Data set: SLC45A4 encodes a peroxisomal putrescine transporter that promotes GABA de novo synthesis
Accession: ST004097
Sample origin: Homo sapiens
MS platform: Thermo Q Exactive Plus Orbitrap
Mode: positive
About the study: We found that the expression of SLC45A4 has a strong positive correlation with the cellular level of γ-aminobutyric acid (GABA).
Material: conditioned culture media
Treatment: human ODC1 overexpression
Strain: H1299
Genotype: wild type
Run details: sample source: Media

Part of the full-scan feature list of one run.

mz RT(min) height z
394.353 1.20 1.0e5 -
833.065 1.20 6.4e4 -
452.322 1.20 6.0e4 -
570.457 1.20 6.0e4 -
452.395 1.20 5.2e4 -
437.194 1.20 2.3e5 1
526.396 1.20 1.1e5 -
458.348 1.20 8.5e4 -
468.390 1.20 7.6e4 -
487.298 1.20 6.1e4 -
198.186 1.20 5.1e4 -
408.369 1.20 5.0e4 -
540.374 1.20 4.9e4 -
600.469 1.20 4.7e4 -
350.290 1.21 2.0e5 1
438.379 1.21 1.2e5 -
460.270 1.21 1.2e5 -
449.350 1.21 1.1e5 -
570.422 1.21 1.1e5 1
502.374 1.21 9.9e4 -
294.207 1.21 9.0e4 -
227.201 1.21 8.7e4 -
526.432 1.21 7.6e4 -
424.364 1.21 7.2e4 -
556.443 1.21 6.7e4 -
369.224 1.21 6.4e4 -
414.321 1.21 6.0e4 -
399.271 1.21 5.7e4 -
642.479 1.21 4.8e4 -
394.316 1.21 2.3e5 -
658.474 1.21 1.5e5 -
269.165 1.21 1.4e5 -
482.369 1.21 1.4e5 1
614.448 1.21 1.2e5 1
546.401 1.21 1.1e5 -
482.406 1.21 1.0e5 -
350.327 1.21 8.7e4 -
634.453 1.21 8.7e4 -
612.941 1.21 8.3e4 -
512.416 1.21 8.0e4 -
